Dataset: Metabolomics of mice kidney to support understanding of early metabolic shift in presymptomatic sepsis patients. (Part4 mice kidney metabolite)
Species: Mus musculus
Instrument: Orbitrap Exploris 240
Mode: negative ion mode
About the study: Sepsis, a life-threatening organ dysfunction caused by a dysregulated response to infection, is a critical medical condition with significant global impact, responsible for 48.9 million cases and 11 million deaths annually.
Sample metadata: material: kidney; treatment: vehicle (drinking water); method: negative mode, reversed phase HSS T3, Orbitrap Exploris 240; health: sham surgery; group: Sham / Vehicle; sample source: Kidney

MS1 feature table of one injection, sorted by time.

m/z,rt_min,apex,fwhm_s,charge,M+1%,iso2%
561.865,12.96,2.5e5,3,-,-,-
280.869,12.96,2.2e5,3,-,-,-
143.952,12.96,2.1e5,4,-,-,-
127.942,12.96,1.8e5,4,-,-,-
406.862,12.96,1.8e5,5,-,-,-
321.872,12.96,1.7e5,4,-,-,-
174.926,12.96,1.6e5,4,-,-,-
336.879,12.96,1.6e5,3,-,-,-
597.791,12.96,1.6e5,5,-,-,-
175.962,12.96,1.6e5,3,-,-,-
146.931,12.96,1.5e5,5,-,-,-
203.082,12.96,1.4e5,6,-,-,-
197.924,12.96,1.4e5,5,-,-,-
215.882,12.96,1.4e5,4,-,-,-
601.765,12.96,1.3e5,3,-,-,-
117.929,12.96,1.3e5,4,-,-,-
227.796,12.96,1.3e5,4,-,-,-
215.934,12.96,1.3e5,4,-,-,-
583.810,12.96,1.2e5,4,-,-,-
237.930,12.96,1.2e5,5,-,-,-
207.967,12.96,1.2e5,4,-,-,-
203.087,12.96,1.2e5,4,-,-,-
88.933,12.96,1.1e5,7,-,-,-
163.978,12.96,1.1e5,5,-,-,-
482.812,12.96,9.5e4,5,-,-,-
103.920,12.96,9.3e4,5,-,-,-
222.841,12.96,9.2e4,7,-,-,-
218.868,12.96,7.7e4,5,-,-,-
418.846,12.96,7.6e4,6,-,-,-
605.757,12.96,7.4e4,3,-,-,-
171.932,12.96,7.4e4,5,-,-,-
162.934,12.96,6.4e4,2,-,-,-
146.923,12.97,2.9e5,5,-,-,-
147.947,12.97,1.5e5,5,-,-,-
219.833,12.97,1.5e5,3,-,-,-
148.919,12.97,1.3e5,5,-,-,-
104.929,12.97,8.9e4,4,-,-,-
86.947,12.97,8.7e4,5,-,-,-
550.799,12.97,6.4e4,5,-,-,-
656.715,12.98,1.4e5,7,-,-,-
342.854,12.98,7.6e4,5,-,-,-
486.193,12.99,8.3e4,5,-,-,-
309.856,12.99,6.9e4,5,-,-,-
536.166,13.01,1.2e5,6,1,35,-
492.108,13.01,1.1e5,5,-,-,-
620.123,13.01,8.6e4,5,-,-,-
458.128,13.01,7.4e4,7,-,-,-
477.141,13.02,2.9e5,5,1,20,39
474.192,13.02,2.5e5,7,1,27,-
766.053,13.02,1.9e5,5,1,40,33
487.170,13.02,1.5e5,6,-,-,-
490.112,13.02,1.1e5,6,-,-,-
542.180,13.02,9.4e4,5,-,-,-
756.024,13.02,9.1e4,6,1,40,51
526.137,13.02,8.6e4,5,-,-,-
429.266,13.04,1.2e5,6,-,-,-
532.151,13.04,7.3e4,5,-,-,-
517.241,13.04,6.9e4,4,-,-,-
304.914,13.05,6.8e4,20,-,-,-
462.878,13.11,7.2e4,18,-,-,-
223.901,13.28,9.6e4,5,-,-,-
312.836,13.43,1.1e5,3,-,-,-
223.901,13.46,1.2e5,32,-,-,-
462.878,13.48,7.0e4,20,-,-,-
219.951,13.51,9.9e4,26,-,-,-
220.896,13.58,7.2e4,14,-,-,-
219.951,13.62,1.2e5,4,-,-,-
200.859,13.64,4.4e5,4,-,-,-
102.949,13.80,3.4e5,284,-,-,-
515.823,13.88,5.6e5,2,-,-,-
338.874,13.88,5.5e5,3,-,-,-
201.867,13.88,5.3e5,2,-,-,-
102.932,13.88,5.1e5,2,-,-,-
500.785,13.88,4.7e5,3,-,-,-
119.908,13.88,4.5e5,99,-,-,-
134.895,13.88,4.4e5,3,1,16,31
420.841,13.88,4.4e5,3,-,-,-
158.939,13.88,4.1e5,2,-,-,-
235.827,13.88,4.0e5,3,-,-,-
252.916,13.88,4.0e5,3,-,-,-
259.872,13.88,3.6e5,2,-,-,-
229.862,13.88,3.6e5,3,-,-,-
241.914,13.88,3.4e5,3,-,-,-
527.808,13.88,3.3e5,3,-,-,-
114.949,13.88,3.2e5,2,-,-,-
142.929,13.88,3.1e5,2,-,-,-
312.836,13.88,2.7e5,2,-,-,-
130.937,13.88,2.7e5,5,-,-,-
184.856,13.88,2.6e5,3,-,-,-
350.858,13.88,2.6e5,2,-,-,-
660.709,13.88,2.6e5,3,-,-,-
202.929,13.88,2.3e5,4,-,-,-
225.799,13.88,2.2e5,3,-,-,-
297.864,13.88,2.1e5,3,-,-,-
83.931,13.88,2.1e5,3,-,-,-
219.951,13.88,1.9e5,9,-,-,-
231.870,13.88,1.8e5,3,-,-,-
498.785,13.88,1.6e5,3,-,-,-
561.865,13.88,1.5e5,5,-,-,-
262.859,13.88,1.4e5,3,-,-,-
656.714,13.88,1.4e5,4,-,-,-
174.926,13.88,1.4e5,3,-,-,-
237.824,13.88,1.3e5,2,-,-,-
597.790,13.88,1.3e5,3,-,-,-
406.862,13.88,1.3e5,3,-,-,-
227.796,13.88,1.2e5,3,-,-,-
145.941,13.88,1.2e5,9,-,-,-
228.908,13.88,1.2e5,7,-,-,-
175.962,13.88,1.2e5,3,-,-,-
86.947,13.88,1.2e5,3,-,-,-
197.924,13.88,9.8e4,3,-,-,-
321.872,13.88,9.4e4,5,-,-,-
163.978,13.88,9.2e4,6,-,-,-
222.841,13.88,8.8e4,4,-,-,-
678.795,13.88,8.4e4,6,-,-,-
106.944,13.88,8.3e4,7,-,-,-
369.877,13.88,7.9e4,5,-,-,-
309.857,13.88,7.8e4,3,-,-,-
418.846,13.88,7.8e4,6,-,-,-
99.962,13.88,7.8e4,7,-,-,-
583.811,13.88,7.6e4,7,-,-,-
342.824,13.88,6.9e4,5,-,-,-
102.942,13.88,6.4e4,5,-,-,-
304.915,14.10,6.5e4,47,-,-,-
462.878,14.21,7.6e4,13,-,-,-
115.921,14.24,4.3e5,5,-,-,-
312.836,14.24,2.2e5,3,-,-,-
241.914,14.24,2.1e5,3,-,-,-
212.911,14.25,4.7e5,3,-,-,-
183.856,14.25,3.9e5,3,-,-,-
529.802,14.25,3.8e5,3,-,-,-
199.851,14.25,2.8e5,3,-,-,-
201.867,14.25,2.6e5,3,-,-,-
145.924,14.25,2.4e5,5,-,-,-
235.827,14.25,2.0e5,3,-,-,-
338.874,14.25,1.9e5,3,-,-,-
225.798,14.25,1.6e5,3,-,-,-
229.862,14.25,1.4e5,3,-,-,-
515.823,14.25,1.3e5,3,-,-,-
500.784,14.25,1.2e5,3,-,-,-
259.872,14.25,1.1e5,4,-,-,-
297.864,14.25,1.1e5,3,-,-,-
142.929,14.25,9.9e4,10,-,-,-
307.893,14.25,9.8e4,5,-,-,-
561.865,14.25,8.2e4,3,-,-,-
237.824,14.25,7.4e4,4,-,-,-
215.934,14.25,7.4e4,9,-,-,-
597.789,14.25,7.0e4,7,-,-,-
132.923,14.33,1.5e5,3,-,-,-
223.902,14.33,1.4e5,67,-,-,-
175.962,14.33,7.4e4,3,-,-,-
123.902,14.34,2.4e5,269,-,-,-
456.132,14.42,1.1e5,13,-,-,-
444.106,14.42,8.4e4,13,-,-,-
474.193,14.43,3.1e5,13,1,30,-
402.163,14.43,2.4e5,10,-,-,-
460.213,14.43,1.7e5,12,1,26,-
410.198,14.43,7.0e4,10,-,-,-
428.187,14.43,6.5e4,8,-,-,-
98.939,14.44,4.1e5,3,-,-,-
425.170,14.44,3.9e5,11,1,34,-
383.190,14.44,3.5e5,9,1,27,-
102.932,14.44,2.2e5,3,-,-,-
201.859,14.44,1.6e5,3,-,-,-
132.923,14.44,1.0e5,3,-,-,-
404.160,14.44,8.6e4,9,-,-,-
466.161,14.44,7.1e4,10,-,-,-
446.103,14.44,7.1e4,18,-,-,-
498.139,14.44,6.6e4,8,-,-,-
464.164,14.45,2.0e5,13,-,-,-
454.135,14.45,1.5e5,14,-,-,-
450.184,14.45,1.4e5,9,-,-,-
633.167,14.46,6.4e4,11,-,-,-
470.198,14.47,7.5e4,11,-,-,-
403.166,14.51,6.4e4,12,-,-,-
462.878,14.68,7.3e4,30,-,-,-
212.911,14.74,5.6e5,3,-,-,-
134.895,14.74,5.4e5,4,1,13,33
130.937,14.74,5.1e5,3,-,-,-
119.908,14.74,4.8e5,18,-,-,-
183.856,14.74,4.7e5,4,-,-,-
338.874,14.74,4.5e5,3,-,-,-
114.949,14.74,4.4e5,3,-,-,-
529.803,14.74,4.1e5,3,-,-,-
230.869,14.74,3.9e5,4,-,-,-
202.929,14.74,3.9e5,3,-,-,-
142.929,14.74,3.7e5,3,-,-,-
116.921,14.74,3.1e5,5,-,-,-
83.931,14.74,2.6e5,3,-,-,-
199.851,14.74,2.5e5,3,-,-,-
235.827,14.74,2.3e5,3,-,-,-
127.942,14.74,2.2e5,3,-,-,-
259.872,14.74,2.2e5,3,-,-,-
117.929,14.74,1.6e5,5,-,-,-
174.926,14.74,1.6e5,3,-,-,-
515.823,14.74,1.5e5,3,-,-,-
175.962,14.74,1.5e5,3,-,-,-
86.947,14.74,1.4e5,3,-,-,-
207.931,14.74,1.4e5,3,-,-,-
237.931,14.74,1.4e5,3,-,-,-
297.864,14.74,1.3e5,5,-,-,-
131.935,14.74,1.2e5,3,-,-,-
262.858,14.74,1.2e5,4,-,-,-
176.949,14.74,7.4e4,5,-,-,-
660.710,14.74,6.7e4,5,-,-,-
123.902,14.79,2.2e5,24,-,-,-
